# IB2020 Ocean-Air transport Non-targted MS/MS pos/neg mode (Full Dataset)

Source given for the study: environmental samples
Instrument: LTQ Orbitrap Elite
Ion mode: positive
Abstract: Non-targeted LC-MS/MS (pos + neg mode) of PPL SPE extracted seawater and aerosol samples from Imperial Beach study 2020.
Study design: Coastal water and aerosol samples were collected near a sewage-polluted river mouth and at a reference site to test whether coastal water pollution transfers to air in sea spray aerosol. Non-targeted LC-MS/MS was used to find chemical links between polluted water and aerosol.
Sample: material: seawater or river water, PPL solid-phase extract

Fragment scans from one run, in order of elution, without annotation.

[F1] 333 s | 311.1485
83.0486;30  97.0643;43  129.0905;34  169.1007;28  187.1112;43  191.1057;62  205.1217;210  215.1061;94  219.1003;32  229.1216;39  233.1166;757  237.1480;42  247.1318;62  251.1064;31  251.1258;156  261.1112;117  265.1426;999  266.0944;29  279.1205;64  283.1302;36  293.1355;50  311.1451;847

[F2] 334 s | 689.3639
156.1011;12  176.1065;411  177.1119;43  206.1170;44  216.1014;12  234.1123;47  504.2013;11  601.3463;345  602.3490;118  689.3628;999

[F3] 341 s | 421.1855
207.0901;146  227.1066;56  283.0951;55  283.1330;49  297.1479;66  311.1281;52  315.1230;56  315.1577;53  325.1440;54  343.1168;75  343.1514;84  357.1712;78  375.1440;51  375.1856;64  377.1562;58  385.1642;63  389.1199;93  389.1665;88  393.1283;55  403.1753;115  403.2163;51  421.1901;999

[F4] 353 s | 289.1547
95.0851;25  97.0644;190  108.0440;119  122.0597;349  124.0754;36  136.0756;33  138.0910;526  140.1067;257  150.0547;999  151.0577;28  152.0703;133  164.0703;430  174.0912;40  202.1221;46  216.1014;41  229.1193;26  230.1172;171  243.1362;27  244.1327;149  261.1615;41  272.1277;349  289.1507;565

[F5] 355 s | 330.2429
329.1938;6  330.0425;7  330.1012;6  330.1288;6  330.1727;15  330.1825;8  330.2087;17  330.2420;999

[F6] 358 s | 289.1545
97.0643;179  108.0440;130  122.0597;327  124.0753;49  138.0910;720  140.1066;281  150.0546;999  152.0702;169  160.0753;46  164.0702;462  202.0860;44  202.1220;45  229.0843;34  229.1195;42  230.1170;183  243.1356;35  244.0976;49  244.1325;124  261.1610;59  271.1290;36  271.1683;35  272.1274;412

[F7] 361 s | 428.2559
129.0905;60  214.1581;11  252.1584;13  288.1340;13  288.1967;6  289.2000;8  300.1939;7  301.2034;6  382.1701;6  392.2794;55  396.1528;8  409.2913;7  410.1639;8  428.2539;999

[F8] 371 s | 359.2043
299.1266;7  313.1423;5  313.1778;6  341.1381;6  341.1734;9  359.2031;999

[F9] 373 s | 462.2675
126.0215;204  159.1171;43  185.1318;31  199.1485;46  208.0626;195  209.1321;72  213.1638;76  227.1435;104  227.1785;80  241.1941;85  295.2413;50  309.2590;32  319.2408;232  334.2738;45  337.2517;724  364.2388;54  389.2139;87  390.2167;56  416.1664;28  430.1866;45  444.1970;60  462.2732;999

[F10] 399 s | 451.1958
109.1011;37  119.0850;37  203.1069;37  217.1219;40  229.1229;39  271.1313;37  281.1172;38  288.2891;46  327.1234;37  341.1373;62  355.1542;55  373.1652;47  377.1617;49  391.1779;41  407.1657;42  407.2050;48  415.1729;50  419.1288;52  419.1713;50  433.1810;58  433.2694;43  451.2016;999

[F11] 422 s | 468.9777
169.0129;56  174.0672;120  175.0750;48  176.0786;6  186.0156;20  300.9717;11  324.0633;7  326.9511;11  342.0727;11  468.9770;999

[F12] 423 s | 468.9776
169.0129;49  174.0672;113  175.0749;45  176.0785;6  186.0155;17  300.9714;10  324.0617;6  326.9505;12  327.0487;5  342.0731;11  468.9770;999

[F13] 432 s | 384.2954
70.8835;579  89.0593;999  225.1489;668  238.0389;609  253.2697;723  272.1593;775  346.2727;739  375.2771;677

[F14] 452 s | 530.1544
85.1007;29  89.0592;35  103.0384;81  133.0854;21  214.1583;999  341.0020;704  530.1515;449

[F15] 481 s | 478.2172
112.1115;999  238.2156;76  332.2932;44  350.3041;468  478.2147;149

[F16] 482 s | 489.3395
95.0846;7  97.0642;7  109.0637;7  109.1003;7  110.0958;7  121.0638;9  121.1008;7  147.0796;10  147.1162;9  149.0589;6  149.0947;10  161.0950;8  163.0743;7  163.1111;7  197.0965;6  217.1193;6  241.1578;7  245.1146;6  361.1945;9  417.2465;21  457.1792;10  489.3343;999

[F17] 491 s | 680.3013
156.1015;309  184.0722;55  196.1315;61  208.1689;128  236.1628;55  248.1990;52  280.1892;55  282.2054;731  292.1881;64  310.2001;339  322.2366;273  364.0768;74  438.1117;598  442.3289;124  460.3402;249  478.3517;146  498.3517;61  516.3666;679  534.3769;999  552.3896;594  606.2555;51  662.2922;87

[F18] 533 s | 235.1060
111.0532;220  151.0386;571  152.0418;27  235.1056;999

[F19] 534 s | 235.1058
111.0532;172  151.0385;450  152.0417;12  235.1055;999

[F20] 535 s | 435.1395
95.0849;22  133.1003;22  135.1157;23  257.0603;25  369.0792;21  371.0949;23  389.1061;186  394.1099;101  399.1766;23  407.1172;450  412.1225;999  417.2740;23  430.1330;498

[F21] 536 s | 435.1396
81.0699;22  95.0853;22  109.1002;30  131.0858;24  135.0809;20  135.1168;20  163.1124;26  217.1234;20  229.0303;35  271.0790;28  369.0803;34  371.1007;26  389.1063;222  394.1104;104  399.1776;29  407.1175;576  412.1227;999  430.1335;560  435.1357;119

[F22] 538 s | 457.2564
107.0851;762  109.0644;689  109.1006;831  119.0851;609  121.1011;886  123.1166;693  125.0956;608  135.0800;715  135.1165;769  145.1007;613  147.1163;828  149.0960;595  151.0751;620  159.1166;694  173.0955;630  175.1117;636  191.1067;581  217.0856;583  243.1377;653  259.1697;579  397.1985;581  439.3237;999

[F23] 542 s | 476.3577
52.9255;10  52.9287;58  53.0402;9  104.1065;8  285.2426;11  313.2373;13  385.2564;7  476.3605;999

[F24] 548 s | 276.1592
275.0802;36  275.9989;193  276.0930;583  276.1584;999  276.1968;32  276.2313;9  276.2645;13

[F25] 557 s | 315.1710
114.9612;42  115.9674;20  153.1022;43  154.1084;528  155.1120;39  170.0855;963  171.0891;68  181.0865;24  186.1647;45  315.1709;999

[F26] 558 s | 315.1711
114.9611;29  153.1022;32  154.1083;382  155.1120;25  170.0854;719  171.0890;43  181.0863;19  186.1647;34  283.1145;16  315.1707;999

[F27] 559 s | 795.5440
795.3726;5  795.5416;999  795.6665;25  795.7237;26  795.8069;15

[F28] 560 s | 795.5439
209.1527;7  795.5410;999

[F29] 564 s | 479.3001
81.0695;79  93.0695;99  95.0852;76  107.0851;84  109.1008;92  123.0801;82  133.1008;103  137.0964;113  159.1161;95  161.0956;80  171.1163;83  173.0961;83  189.1271;83  191.1065;86  201.1281;90  203.1062;83  255.1371;76  353.2120;94  399.3069;73  443.1981;106  443.3543;80  479.2938;999

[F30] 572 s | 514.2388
50.0419;144  58.8992;141  125.0235;203  151.9878;183  156.1303;159  184.0722;174  187.1323;712  208.0162;160  226.2163;198  283.2608;721  284.1299;179  306.2102;380  314.2786;369  352.0729;183  352.1121;170  433.3354;165  503.9989;979  505.0000;260  514.2464;999

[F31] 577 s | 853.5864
54.0329;6  90.9917;7  94.9525;21  99.1375;6  104.1061;15  113.9706;7  120.8959;6  149.9885;7  152.8492;6  184.0731;34  201.2536;6  226.8193;10  230.0369;6  264.8946;6  292.2794;7  312.9286;7  413.0410;7  450.6534;7  531.1657;6  563.7376;6  751.5726;7  853.5827;999

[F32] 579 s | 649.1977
104.1066;24  139.0726;70  155.0677;75  184.0734;113  197.1145;42  213.1089;119  230.1120;26  255.1553;56  271.1508;93  313.1968;28  329.1925;31  371.2388;71  387.2332;79  429.2816;180  445.2712;27  465.2569;49  485.3076;136  487.3231;876  488.3278;88  521.2808;44  557.1938;128  649.1959;999

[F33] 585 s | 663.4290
184.0726;25  663.4270;999

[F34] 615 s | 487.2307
142.9383;12  367.2810;32  368.2838;6  407.2740;6  470.4362;7  487.2302;999

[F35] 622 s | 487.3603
487.2302;173  487.3589;999  487.4188;19  487.4467;18  487.4847;15

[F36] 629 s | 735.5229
81.9468;5  735.5206;999

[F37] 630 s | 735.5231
81.9468;5  735.5199;999

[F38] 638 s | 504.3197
91.0569;352  95.9172;65  149.0442;359  167.0549;929  168.0553;278  191.0715;70  239.0945;218  240.0963;110  281.0499;102  282.0482;66  299.0609;764  300.0619;999  313.9701;67  344.9752;266  345.9761;509  359.0253;184  360.0272;313  376.3152;151  416.0349;197  486.3954;71  494.8319;68  504.3154;400

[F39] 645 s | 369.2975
324.3249;11  369.2970;999

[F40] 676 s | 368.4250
368.0611;7  368.1104;119  368.2067;6  368.3408;16  368.3513;8  368.4235;999

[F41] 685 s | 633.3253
377.1935;8  475.3379;10  513.3744;35  514.3782;11  553.3660;7  633.3243;999

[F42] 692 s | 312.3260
88.0754;7  312.3258;999

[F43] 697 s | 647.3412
71.9268;53  72.0376;11  407.2536;8  519.3671;14  527.3895;32  528.3920;9  560.4246;8  647.3391;999

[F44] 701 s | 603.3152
67.0350;52  483.3645;32  484.3682;9  523.3569;9  603.3132;999

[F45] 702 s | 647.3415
71.9268;52  72.0383;16  527.3903;36  528.3931;10  567.3812;5  647.3391;999

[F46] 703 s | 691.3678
76.9289;15  571.4169;30  572.4203;10  691.3655;999

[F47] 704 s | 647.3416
71.9268;51  72.0383;15  527.3902;38  528.3942;10  647.3394;999

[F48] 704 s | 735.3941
81.9321;5  615.4424;26  616.4433;10  735.3909;999

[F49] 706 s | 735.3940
386.1784;6  615.4421;33  616.4422;11  735.3904;999

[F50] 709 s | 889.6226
98.8515;12  98.9565;24  99.0681;7  529.2799;12  889.6194;999

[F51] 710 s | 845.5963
93.9533;44  93.9593;11  94.0648;22  94.0708;6  845.5931;999

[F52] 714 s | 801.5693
89.0616;44  89.0672;10  801.5668;999

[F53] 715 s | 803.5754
85.0694;13  90.9090;14  110.0917;14  114.0392;15  117.1413;13  150.9997;13  153.1163;14  161.1705;17  165.0957;14  201.9383;17  214.8984;16  287.1266;18  345.4261;15  352.8098;22  355.8622;15  789.5297;16  803.5729;999

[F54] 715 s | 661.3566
92.9922;6  95.9003;6  105.0984;6  128.0317;13  246.2247;6  315.1674;6  334.2358;10  355.2846;9  401.1438;7  403.2544;10  405.2225;17  421.2656;61  429.1324;6  443.8517;6  455.9377;6  489.3540;29  525.0502;6  541.4048;43  542.4083;9  556.4220;10  574.4440;60  661.3558;999

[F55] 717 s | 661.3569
69.0694;9  81.9409;8  87.0835;10  109.0995;8  115.9706;8  133.0025;8  142.9531;8  195.0981;16  213.9124;9  258.2742;9  335.9986;8  379.1082;8  405.2202;27  421.2644;59  453.0670;10  467.3683;14  478.6546;8  489.3550;38  541.4013;51  574.4388;30  625.4407;8  661.3551;999

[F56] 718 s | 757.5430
299.0618;5  757.5405;999

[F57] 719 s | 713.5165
513.3376;5  713.5145;999

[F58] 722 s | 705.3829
144.1018;6  169.0483;7  327.0791;14  448.3048;7  453.2168;30  456.3669;11  466.3163;8  474.3769;14  579.3564;13  585.4279;23  586.4325;8  705.3801;999

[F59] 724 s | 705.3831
144.1022;25  155.1140;9  327.0766;71  363.4472;12  414.4229;12  448.3014;20  453.2171;114  456.3697;19  463.3015;10  474.3812;26  579.3565;66  585.4283;30  609.1378;11  665.8942;10  705.3806;999

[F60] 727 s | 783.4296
87.0467;21  270.9851;105  273.1793;98  329.0265;45  555.2188;999  556.2222;237  783.4266;457
